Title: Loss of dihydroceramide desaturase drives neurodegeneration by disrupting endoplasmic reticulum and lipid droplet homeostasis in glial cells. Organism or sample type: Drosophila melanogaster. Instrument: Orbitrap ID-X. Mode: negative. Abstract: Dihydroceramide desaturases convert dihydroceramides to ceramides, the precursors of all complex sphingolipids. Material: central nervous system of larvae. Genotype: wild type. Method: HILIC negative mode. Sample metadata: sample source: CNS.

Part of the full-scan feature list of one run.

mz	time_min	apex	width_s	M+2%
141.030	12.45	2.5e3	19	-
153.030	12.45	2.4e3	21	-
115.051	12.45	2.4e3	13	-
151.051	12.45	2.2e3	91	-
203.834	12.45	1.8e3	21	-
138.031	12.48	6.2e3	23	-
78.959	12.48	5.4e3	59	-
111.020	12.48	5.1e3	12	-
94.013	12.48	4.8e3	13	-
102.020	12.48	3.8e3	33	-
117.019	12.48	3.5e3	41	-
158.036	12.48	3.3e3	50	-
194.869	12.48	2.8e3	67	-
112.040	12.48	2.7e3	13	-
143.035	12.48	2.6e3	54	-
146.036	12.48	2.4e3	108	-
139.051	12.48	2.3e3	8	-
410.859	12.48	2.0e3	21	-
81.046	12.48	1.9e3	19	-
134.036	12.48	1.9e3	33	-
160.051	12.48	1.9e3	104	-
116.025	12.51	4.1e3	38	-
124.040	12.51	4.0e3	21	-
125.036	12.51	4.0e3	13	-
103.015	12.51	2.5e3	29	-
438.849	12.51	2.5e3	37	-
127.897	12.51	2.3e3	25	-
113.024	12.51	2.2e3	25	-
73.029	12.51	1.9e3	25	-
74.025	12.54	2.4e4	106	-
93.008	12.54	2.3e4	10	-
93.019	12.54	5.3e3	56	-
107.025	12.54	5.2e3	100	-
88.004	12.54	4.3e3	31	-
157.123	12.54	4.3e3	31	-
100.040	12.54	4.0e3	33	-
111.056	12.54	3.4e3	13	-
129.019	12.54	3.3e3	39	-
127.051	12.54	3.3e3	21	-
283.259	12.54	2.9e3	62	-
136.040	12.54	2.9e3	13	-
212.835	12.54	2.1e3	46	-
143.108	12.54	2.0e3	25	-
115.051	12.54	2.0e3	15	-
150.989	12.54	2.0e3	50	-
161.047	12.54	1.9e3	13	-
258.913	12.57	8.6e3	60	-
255.229	12.57	7.7e3	31	-
94.993	12.57	6.3e3	29	-
114.056	12.57	6.1e3	56	-
83.024	12.57	5.9e3	56	-
416.867	12.57	5.4e3	83	-
107.934	12.57	4.7e3	46	-
122.967	12.57	3.5e3	31	-
162.031	12.57	2.5e3	12	-
93.035	12.57	2.4e3	21	-
150.056	12.57	2.3e3	15	-
135.945	12.57	2.3e3	13	-
159.031	12.61	5.0e3	40	-
137.035	12.61	4.0e3	37	-
112.004	12.61	3.5e3	34	-
116.934	12.61	2.9e3	29	-
156.057	12.61	2.1e3	52	-
132.056	12.61	2.1e3	13	-
88.988	12.61	1.9e3	15	-
614.813	12.61	1.8e3	58	-
117.019	12.64	3.1e3	10	-
116.928	12.67	1.0e4	44	-
171.031	12.67	2.0e3	98	-
87.045	12.70	2.8e3	12	-
592.832	12.70	2.8e3	85	-
98.967	12.70	2.7e3	23	-
74.994	12.73	4.6e3	17	-
96.009	12.73	3.8e3	19	-
85.029	12.73	3.0e3	25	-
86.025	12.73	2.5e3	8	-
129.019	12.73	2.5e3	19	-
143.108	12.73	2.3e3	33	-
327.840	12.73	2.2e3	25	-
110.036	12.73	2.0e3	23	-
91.029	12.77	4.6e3	94	-
102.056	12.77	4.2e3	29	-
148.051	12.77	3.5e3	33	-
162.031	12.77	3.2e3	25	-
158.950	12.77	2.7e3	69	-
103.015	12.77	2.4e3	12	-
136.040	12.80	3.1e3	10	-
76.970	12.80	2.7e3	13	-
157.087	12.80	2.5e3	56	-
154.026	12.80	2.5e3	27	-
112.040	12.80	2.4e3	15	-
81.046	12.80	2.3e3	12	-
153.030	12.80	2.0e3	33	-
132.056	12.80	1.9e3	10	-
98.025	12.83	2.3e4	12	-
88.004	12.83	4.4e3	31	-
117.019	12.83	3.8e3	15	-
112.004	12.83	3.6e3	25	-
88.988	12.83	2.7e3	21	-
150.056	12.83	2.6e3	13	-
